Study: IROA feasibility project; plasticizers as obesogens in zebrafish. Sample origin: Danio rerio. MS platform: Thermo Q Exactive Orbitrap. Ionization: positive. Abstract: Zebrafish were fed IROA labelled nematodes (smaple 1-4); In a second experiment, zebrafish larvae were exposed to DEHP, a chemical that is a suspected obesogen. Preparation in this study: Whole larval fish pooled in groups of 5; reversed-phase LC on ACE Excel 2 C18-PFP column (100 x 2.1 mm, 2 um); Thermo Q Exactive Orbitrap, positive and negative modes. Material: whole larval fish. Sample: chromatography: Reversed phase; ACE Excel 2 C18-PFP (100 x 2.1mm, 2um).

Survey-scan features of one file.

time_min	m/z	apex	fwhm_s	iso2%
14.15	349.294	9.7e4	3	-
14.15	371.277	8.4e4	3	-
14.16	363.220	2.2e5	3	-
14.16	385.201	4.1e4	3	-
14.16	283.262	6.0e4	5	-
14.17	199.169	8.9e4	3	-
14.17	271.227	4.6e4	3	-
14.17	300.289	4.4e4	4	-
14.17	84.058	3.6e4	6	-
14.20	161.096	2.8e5	3	-
14.20	81.521	1.6e5	3	-
14.20	255.232	8.9e4	3	-
14.20	337.211	7.2e4	3	-
14.20	336.215	6.4e4	2	-
14.20	163.075	4.0e4	3	-
14.20	315.135	2.2e5	3	5
14.20	306.205	1.0e5	3	-
14.20	335.234	8.5e4	3	-
14.20	316.319	6.1e4	4	-
14.20	320.221	5.5e4	3	-
14.20	175.112	4.6e4	2	-
14.20	181.086	4.0e4	3	-
14.20	84.058	4.0e4	2	-
14.21	322.293	2.5e5	3	-
14.21	305.267	1.8e5	3	-
14.21	327.250	1.7e5	3	-
14.22	90.507	3.6e4	3	-
14.22	213.185	7.0e4	4	-
14.22	365.265	5.0e4	5	-
14.24	81.520	1.4e5	2	-
14.24	546.401	4.4e4	4	-
14.27	283.262	1.2e5	3	-
14.28	81.520	1.2e5	3	-
14.29	163.075	1.1e5	3	-
14.29	218.153	1.1e5	3	-
14.29	365.135	9.6e4	3	-
14.29	343.154	4.1e4	2	-
14.29	233.190	1.2e5	3	-
14.29	251.200	5.7e4	3	-
14.29	321.240	3.7e4	3	-
14.30	84.058	4.0e4	4	-
14.30	281.247	3.6e4	3	-
14.31	283.224	3.0e5	3	-
14.31	261.242	2.6e5	3	-
14.31	81.520	1.3e5	3	-
14.31	278.269	1.0e5	3	-
14.31	502.371	5.5e4	5	-
14.32	295.226	3.9e4	4	-
14.32	253.215	3.7e4	3	-
14.34	269.247	2.4e5	3	-
14.34	291.229	1.3e5	3	-
14.35	286.273	4.7e4	3	-
14.36	283.262	7.9e4	3	-
14.36	195.174	5.9e4	3	-
14.36	85.076	4.5e4	1	-
14.37	81.520	1.1e5	1	-
14.37	458.346	9.8e4	4	-
14.44	81.521	1.2e5	5	-
14.44	84.058	4.2e4	8	-
14.44	414.321	1.2e5	4	-
14.44	241.215	4.4e4	21	-
14.44	419.277	6.2e4	4	-
14.44	79.018	3.6e4	22	-
14.45	299.200	4.1e4	3	-
14.45	484.255	3.6e4	2	-
14.45	350.303	9.3e4	3	-
14.45	310.309	8.7e4	3	-
14.45	328.320	6.1e4	3	-
14.45	300.289	5.8e4	4	-
14.46	316.320	5.6e4	4	-
14.46	265.252	5.5e4	3	-
14.48	614.484	6.5e4	6	-
14.48	221.153	6.5e4	3	-
14.49	84.058	4.1e4	11	-
14.49	81.520	1.0e5	5	-
14.51	370.295	1.2e5	4	-
14.51	375.251	8.5e4	4	-
14.51	227.127	5.1e4	4	-
14.51	512.414	4.4e4	3	-
14.53	161.096	6.1e4	3	-
14.53	203.106	1.8e5	3	-
14.54	262.143	3.0e5	3	-
14.54	273.184	7.8e4	3	-
14.54	90.507	4.2e4	7	-
14.55	570.457	1.0e5	6	-
14.55	366.137	9.6e4	7	-
14.56	310.309	7.8e4	3	-
14.56	350.303	7.6e4	3	-
14.56	328.320	5.0e4	3	-
14.57	221.153	1.0e5	3	-
14.59	283.262	2.4e5	3	-
14.59	468.389	7.9e4	2	-
14.59	265.252	4.9e4	3	-
14.60	343.154	2.9e5	7	3
14.60	81.520	8.2e4	2	-
14.60	331.223	6.2e4	4	-
14.61	360.180	1.4e5	7	-
14.61	105.033	4.0e4	7	-
14.61	297.241	9.5e4	3	-
14.63	526.431	1.8e5	6	6
